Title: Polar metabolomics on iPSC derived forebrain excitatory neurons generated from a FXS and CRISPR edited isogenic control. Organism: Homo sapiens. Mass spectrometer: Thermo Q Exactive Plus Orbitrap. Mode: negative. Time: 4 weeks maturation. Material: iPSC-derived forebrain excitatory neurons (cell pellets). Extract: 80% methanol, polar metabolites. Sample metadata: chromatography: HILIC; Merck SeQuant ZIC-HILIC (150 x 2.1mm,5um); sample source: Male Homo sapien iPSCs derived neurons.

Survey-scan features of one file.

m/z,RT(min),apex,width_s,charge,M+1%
331.264,1.98,1.1e5,17,1,18
646.615,1.98,1.0e5,17,1,52
674.486,1.98,9.4e4,24,-,-
305.189,1.98,8.2e4,9,-,-
287.106,1.98,7.7e4,7,-,-
672.470,1.98,6.3e4,13,-,-
225.186,1.98,6.3e4,10,-,-
305.249,1.98,5.2e4,19,-,-
299.223,1.98,5.1e4,14,-,-
619.435,1.98,4.4e4,7,-,-
592.568,1.98,3.1e4,9,-,-
355.168,2.00,2.3e5,13,1,30
844.571,2.00,1.6e5,16,-,-
223.028,2.00,1.3e5,15,-,-
313.239,2.00,1.2e5,14,-,-
187.098,2.00,8.2e4,9,-,-
73.028,2.00,7.8e4,9,-,-
249.078,2.00,6.5e4,4,-,-
265.121,2.00,6.1e4,20,-,-
225.222,2.00,6.0e4,9,-,-
235.170,2.00,5.1e4,4,-,-
325.238,2.00,4.7e4,7,-,-
339.182,2.00,4.7e4,7,-,-
343.169,2.00,4.5e4,6,-,-
233.155,2.00,1.1e5,13,-,-
556.305,2.00,1.0e5,11,1,39
311.150,2.00,7.8e4,9,-,-
267.197,2.00,5.8e4,11,-,-
299.202,2.00,5.3e4,6,-,-
558.321,2.00,4.5e4,9,-,-
497.168,2.00,3.5e4,6,-,-
297.207,2.00,3.5e4,9,-,-
248.582,2.02,2.0e5,10,-,-
195.138,2.02,1.4e5,13,-,-
848.603,2.02,1.3e5,29,-,-
285.207,2.02,1.2e5,15,-,-
218.068,2.02,1.1e5,9,-,-
250.158,2.02,9.8e4,7,-,-
275.166,2.02,9.5e4,10,-,-
219.088,2.02,9.0e4,10,-,-
247.170,2.02,8.5e4,6,-,-
249.186,2.03,2.1e5,10,1,20
263.142,2.03,1.1e5,9,-,-
528.275,2.03,1.0e5,8,-,-
241.144,2.03,9.4e4,24,-,-
243.196,2.03,5.4e4,17,-,-
229.181,2.03,5.1e4,9,-,-
419.257,2.03,4.8e4,33,-,-
697.481,2.03,4.7e4,13,-,-
295.155,2.03,4.2e4,16,-,-
695.466,2.03,3.8e4,10,-,-
323.187,2.03,3.1e4,7,-,-
673.482,2.05,2.2e5,22,-,-
221.154,2.05,1.7e5,17,-,-
255.197,2.05,1.6e5,9,-,-
283.155,2.05,1.4e5,14,-,-
197.154,2.05,1.2e5,11,-,-
283.192,2.05,1.2e5,13,-,-
187.073,2.05,1.1e5,10,-,-
234.063,2.05,6.8e4,9,-,-
325.202,2.05,5.7e4,13,-,-
281.116,2.05,5.5e4,4,-,-
270.208,2.05,5.4e4,6,-,-
263.165,2.05,5.3e4,11,-,-
257.176,2.05,5.2e4,9,-,-
385.166,2.05,1.3e5,11,-,-
554.325,2.05,9.4e4,11,-,-
285.134,2.05,7.6e4,17,-,-
315.254,2.05,6.6e4,11,-,-
646.454,2.05,5.4e4,16,-,-
341.233,2.05,3.8e4,7,-,-
297.171,2.05,3.8e4,17,-,-
337.166,2.05,3.5e4,7,-,-
480.274,2.05,3.4e4,6,-,-
290.116,2.05,3.4e4,6,-,-
644.502,2.05,3.3e4,7,-,-
155.035,2.07,2.1e5,11,-,-
241.072,2.07,1.8e5,10,-,-
822.584,2.07,1.7e5,31,-,-
137.046,2.07,1.4e5,6,-,-
253.084,2.07,1.4e5,10,-,-
117.045,2.07,1.4e5,73,-,-
764.564,2.07,1.2e5,16,-,-
160.070,2.07,1.2e5,9,-,-
180.077,2.07,1.1e5,6,-,-
214.109,2.07,1.1e5,6,-,-
121.059,2.07,9.7e4,11,-,-
84.027,2.07,9.5e4,33,-,-
287.223,2.07,8.9e4,9,-,-
282.111,2.07,8.8e4,9,-,-
265.157,2.07,8.0e4,10,-,-
239.165,2.07,7.9e4,10,-,-
231.088,2.07,7.3e4,10,-,-
71.012,2.07,7.0e4,6,-,-
73.016,2.07,6.9e4,17,-,-
176.093,2.07,6.7e4,9,-,-
327.218,2.07,6.4e4,13,-,-
231.175,2.07,6.3e4,9,-,-
263.105,2.07,6.1e4,6,-,-
254.116,2.07,6.0e4,9,-,-
226.092,2.07,6.0e4,4,-,-
224.057,2.07,5.6e4,9,-,-
241.181,2.07,1.1e5,12,-,-
362.173,2.07,9.5e4,9,-,-
401.088,2.07,6.5e4,7,-,-
468.174,2.09,1.8e5,10,-,-
78.957,2.09,1.6e5,6,-,-
223.134,2.09,1.5e5,17,-,-
251.129,2.09,1.5e5,13,-,-
267.160,2.09,1.3e5,10,-,-
401.160,2.09,1.3e5,11,-,-
207.138,2.09,1.1e5,20,-,-
183.138,2.09,9.8e4,10,-,-
151.075,2.09,9.0e4,7,-,-
169.086,2.09,8.5e4,26,-,-
249.126,2.09,7.1e4,9,-,-
122.024,2.09,6.2e4,6,-,-
341.197,2.09,5.3e4,6,-,-
276.160,2.09,4.4e4,9,-,-
236.142,2.10,1.3e5,8,-,-
499.111,2.10,9.0e4,7,-,-
239.129,2.10,6.8e4,25,-,-
250.085,2.10,4.0e4,7,-,-
329.234,2.10,3.7e4,26,-,-
345.192,2.10,3.3e4,7,-,-
357.192,2.10,3.3e4,14,-,-
763.562,2.12,2.3e5,19,-,-
211.134,2.12,1.9e5,13,-,-
174.980,2.12,1.8e5,10,-,-
117.033,2.12,1.4e5,9,-,-
552.113,2.12,1.2e5,10,1,36
219.102,2.12,1.1e5,9,-,-
365.140,2.12,9.7e4,11,-,-
167.107,2.12,8.1e4,33,-,-
136.048,2.12,8.0e4,7,-,-
791.593,2.12,6.5e4,6,-,-
243.160,2.12,5.6e4,10,-,-
313.202,2.12,4.9e4,6,-,-
255.160,2.12,4.6e4,11,-,-
478.294,2.12,1.8e5,12,-,-
616.472,2.12,1.4e5,14,1,30
502.295,2.12,1.2e5,11,-,-
233.561,2.12,1.0e5,9,-,-
227.165,2.12,7.4e4,13,-,-
418.160,2.12,5.4e4,11,-,-
679.217,2.12,5.0e4,9,-,-
297.135,2.12,4.0e4,14,-,-
271.191,2.12,3.5e4,13,-,-
568.055,2.14,1.4e5,13,1,39
165.091,2.14,1.1e5,29,-,-
744.556,2.14,9.0e4,34,-,-
225.113,2.14,7.1e4,17,-,-
138.019,2.14,6.1e4,7,-,-
490.111,2.14,5.8e4,11,-,-
170.072,2.14,5.7e4,16,-,-
239.068,2.14,5.6e4,10,-,-
289.130,2.14,5.1e4,9,-,-
484.124,2.14,4.3e4,4,-,-
287.150,2.14,4.2e4,16,-,-
420.069,2.14,1.2e5,11,-,-
467.803,2.14,1.1e5,10,-,-
299.186,2.14,5.3e4,13,-,-
271.155,2.14,4.2e4,14,-,-
301.166,2.14,3.5e4,13,-,-
343.212,2.14,3.2e4,13,-,-
417.156,2.16,1.6e5,11,-,-
225.149,2.16,1.2e5,17,-,-
255.124,2.16,1.0e5,15,-,-
235.134,2.16,1.0e5,16,-,-
181.054,2.16,9.3e4,7,-,-
106.043,2.16,8.1e4,22,-,-
480.309,2.16,4.4e4,14,-,-
479.298,2.17,4.9e4,11,-,-
199.133,2.19,2.1e5,14,-,-
213.149,2.19,2.0e5,13,-,-
99.044,2.19,8.8e4,24,-,-
229.144,2.19,7.9e4,14,-,-
88.039,2.19,6.8e4,24,-,-
476.278,2.19,5.9e4,13,-,-
255.066,2.19,3.7e4,9,-,-
273.135,2.19,1.2e5,11,-,-
580.327,2.21,1.4e5,11,1,28
177.091,2.21,1.3e5,16,-,-
482.254,2.21,1.1e5,16,2,62
450.264,2.21,9.1e4,11,-,-
237.113,2.21,9.0e4,11,-,-
221.094,2.21,7.8e4,7,-,-
582.341,2.21,7.2e4,13,-,-
269.104,2.21,4.7e4,22,-,-
270.026,2.21,4.2e4,7,-,-
227.092,2.22,1.7e5,11,-,-
584.358,2.22,9.0e4,10,1,21
604.326,2.22,7.1e4,11,-,-
433.235,2.22,6.0e4,10,-,-
557.329,2.22,4.3e4,10,-,-
435.251,2.22,4.3e4,10,-,-
391.225,2.22,3.3e4,16,-,-
193.086,2.24,1.2e5,24,-,-
155.107,2.24,1.0e5,30,-,-
209.082,2.24,7.1e4,16,-,-
220.084,2.24,6.5e4,12,-,-
239.092,2.24,4.9e4,4,-,-
139.014,2.24,4.2e4,6,-,-
256.120,2.24,4.0e4,6,-,-
284.127,2.24,3.8e4,9,-,-
229.181,2.24,3.7e4,7,-,-
245.079,2.24,3.6e4,4,-,-
223.110,2.24,8.2e4,7,-,-
556.326,2.26,1.7e5,10,-,-
155.070,2.26,1.5e5,16,-,-
79.029,2.26,9.3e4,26,-,-
227.129,2.26,9.2e4,23,-,-
219.088,2.26,7.9e4,10,-,-
213.015,2.26,7.8e4,7,-,-
177.055,2.26,6.8e4,13,-,-
137.071,2.26,6.6e4,22,-,-
126.019,2.26,6.1e4,22,-,-
149.071,2.26,5.7e4,10,-,-
409.236,2.26,6.1e4,13,1,23
317.161,2.26,4.6e4,14,-,-
251.093,2.28,5.2e4,12,-,-
273.098,2.28,4.6e4,10,-,-
343.132,2.29,6.9e4,9,1,22
234.113,2.31,1.2e5,8,-,-
375.181,2.31,8.5e4,11,-,-
135.970,2.31,8.5e4,20,-,-
211.097,2.31,8.3e4,32,-,-
136.014,2.31,6.7e4,11,-,-
129.018,2.31,6.5e4,14,-,-
192.066,2.31,6.2e4,11,-,-
301.145,2.31,6.1e4,11,1,25
126.030,2.31,5.5e4,6,-,-
228.124,2.31,3.7e4,9,-,-
323.150,2.31,3.3e4,9,-,-
271.119,2.33,8.0e4,19,-,-
823.590,2.33,5.7e4,11,-,-
163.112,2.33,5.5e4,7,-,-
141.091,2.33,5.5e4,11,-,-
215.165,2.33,5.2e4,6,-,-
223.097,2.33,4.6e4,12,-,-
281.103,2.33,3.2e4,22,-,-
259.119,2.35,6.5e4,17,-,-
122.054,2.35,6.2e4,19,-,-
119.048,2.35,5.7e4,10,-,-
217.084,2.35,5.2e4,7,-,-
259.155,2.35,4.4e4,10,-,-
311.114,2.35,3.2e4,16,-,-
221.104,2.36,1.4e5,9,-,-
229.108,2.38,1.4e5,10,-,-
269.898,2.38,1.3e5,7,-,-
241.108,2.38,1.0e5,22,-,-
180.077,2.38,9.3e4,27,-,-
187.073,2.38,9.1e4,22,-,-
115.014,2.38,8.5e4,26,-,-
151.039,2.38,8.0e4,23,-,-
149.054,2.38,7.9e4,19,-,-
185.037,2.38,7.6e4,7,-,-
243.124,2.38,7.5e4,17,-,-
73.016,2.38,7.3e4,51,-,-
178.073,2.38,6.8e4,20,-,-
123.066,2.38,6.6e4,13,-,-
100.984,2.38,6.2e4,12,-,-
176.065,2.38,6.0e4,7,-,-
83.032,2.38,5.9e4,9,-,-
215.057,2.38,5.9e4,13,-,-
92.013,2.38,5.8e4,7,-,-
226.085,2.38,5.8e4,16,-,-
121.003,2.38,5.6e4,17,-,-
164.065,2.38,5.6e4,6,-,-
241.120,2.38,5.3e4,56,-,-
137.054,2.38,5.0e4,13,-,-
180.041,2.38,4.9e4,7,-,-
281.116,2.38,4.9e4,16,-,-
148.070,2.38,4.7e4,22,-,-
271.895,2.38,4.7e4,7,-,-
208.062,2.38,4.6e4,7,-,-
420.178,2.38,4.4e4,7,-,-
290.116,2.38,4.2e4,4,-,-
227.048,2.38,4.0e4,6,-,-
125.071,2.38,4.0e4,6,-,-
234.063,2.38,3.6e4,4,-,-
221.068,2.38,3.4e4,3,-,-
415.140,2.38,2.3e5,7,1,25
307.134,2.38,1.7e5,7,1,13
267.901,2.38,1.2e5,8,-,-
267.124,2.38,6.6e4,26,-,-
431.135,2.38,4.9e4,12,-,-
129.091,2.40,2.4e5,16,-,-
185.117,2.40,1.2e5,16,-,-
201.113,2.40,9.8e4,14,-,-
152.001,2.40,7.9e4,17,-,-
126.030,2.40,7.2e4,12,-,-
213.113,2.40,7.2e4,9,-,-
93.044,2.40,6.6e4,24,-,-
167.071,2.40,6.0e4,7,-,-
166.017,2.40,5.9e4,10,-,-
127.075,2.40,5.8e4,12,-,-
141.030,2.40,5.4e4,12,-,-
124.014,2.40,4.7e4,7,-,-
399.109,2.40,3.2e4,6,-,-
253.072,2.40,3.1e4,9,-,-
243.088,2.41,6.3e4,13,-,-
207.012,2.43,2.4e5,9,-,-
163.075,2.43,2.0e5,13,-,-
195.067,2.43,9.8e4,37,-,-
79.956,2.43,7.5e4,9,-,-
257.139,2.43,6.7e4,30,-,-
175.098,2.43,5.5e4,9,-,-
257.103,2.43,5.3e4,13,-,-
253.109,2.43,5.0e4,6,-,-
255.088,2.43,4.9e4,10,-,-
231.124,2.43,3.8e4,9,-,-
181.086,2.45,1.2e5,10,-,-
165.018,2.45,8.0e4,13,-,-
228.160,2.45,7.1e4,4,-,-
245.139,2.45,6.8e4,9,-,-
151.070,2.45,6.2e4,16,-,-
300.109,2.45,3.7e4,3,-,-
301.121,2.46,1.5e5,9,1,19
447.130,2.46,1.2e5,8,1,27
431.229,2.46,5.0e4,7,-,-
199.097,2.48,1.4e5,7,-,-
151.076,2.48,1.1e5,12,-,-
187.098,2.48,9.6e4,27,-,-
173.118,2.48,7.4e4,7,-,-
141.066,2.48,7.2e4,22,-,-
153.091,2.48,6.3e4,10,-,-
94.037,2.48,5.0e4,13,-,-
205.109,2.48,4.7e4,6,-,-
130.929,2.48,4.5e4,6,-,-
225.077,2.48,4.2e4,14,-,-
360.239,2.48,3.5e4,7,-,-
315.181,2.48,3.5e4,7,-,-
117.020,2.50,1.9e5,17,-,-
157.086,2.50,1.2e5,19,-,-
199.006,2.50,8.6e4,10,-,-
109.003,2.50,7.7e4,49,-,-
309.102,2.50,7.5e4,4,-,-
154.086,2.50,7.3e4,68,-,-
183.102,2.50,6.9e4,17,-,-
112.050,2.50,6.8e4,59,-,-
141.091,2.50,6.0e4,12,-,-
233.104,2.50,4.8e4,7,-,-
168.077,2.50,4.5e4,6,-,-
237.077,2.50,4.0e4,13,-,-
278.140,2.50,3.3e4,3,-,-
486.140,2.50,1.1e5,6,1,29
524.208,2.50,7.1e4,6,-,-
554.218,2.50,6.2e4,6,-,-
163.039,2.52,1.7e5,10,-,-
153.041,2.52,7.2e4,16,-,-
84.019,2.52,7.0e4,12,-,-
261.134,2.52,6.0e4,7,-,-
248.973,2.52,3.9e4,4,-,-
229.092,2.52,3.3e4,6,-,-
181.051,2.55,8.0e4,40,-,-
120.895,2.55,8.0e4,9,-,-
168.041,2.55,6.9e4,17,-,-
134.054,2.55,6.0e4,26,-,-
542.219,2.55,4.3e4,10,1,27
322.801,2.55,3.9e4,9,-,-
349.153,2.55,3.2e4,4,-,-
231.108,2.55,3.1e4,4,-,-
299.114,2.55,8.6e4,14,-,-
118.944,2.57,8.3e4,11,-,-
215.068,2.57,6.7e4,16,-,-
72.008,2.57,5.9e4,13,-,-
242.566,2.57,3.5e4,7,-,-
92.927,2.59,1.2e5,9,-,-
94.924,2.59,1.0e5,7,-,-
324.798,2.59,8.6e4,9,-,-
326.795,2.59,7.6e4,9,-,-
127.075,2.59,5.9e4,6,-,-
328.793,2.59,3.9e4,7,-,-
162.900,2.62,9.1e4,7,-,-
118.861,2.62,8.2e4,9,-,-
110.071,2.62,6.3e4,26,-,-
293.127,2.62,4.6e4,4,-,-
221.068,2.62,3.8e4,14,-,-
116.902,2.64,1.5e5,7,-,-
118.898,2.64,1.5e5,7,-,-
123.044,2.64,1.4e5,55,-,-
116.947,2.64,7.8e4,13,-,-
126.030,2.64,6.9e4,33,-,-
208.062,2.64,5.9e4,16,-,-
188.082,2.64,5.4e4,32,-,-
163.050,2.64,4.7e4,10,-,-
145.059,2.64,4.7e4,13,-,-
117.020,2.67,2.3e5,19,-,-
197.083,2.67,1.9e5,23,-,-
201.089,2.67,1.7e5,33,-,-
129.045,2.67,8.8e4,9,-,-
189.089,2.67,8.6e4,33,-,-
124.014,2.67,8.2e4,16,-,-
180.041,2.67,7.7e4,11,-,-
123.066,2.67,7.4e4,9,-,-
170.071,2.67,7.4e4,40,-,-
231.100,2.67,7.3e4,6,-,-
137.054,2.67,7.2e4,33,-,-
231.088,2.67,7.2e4,34,-,-
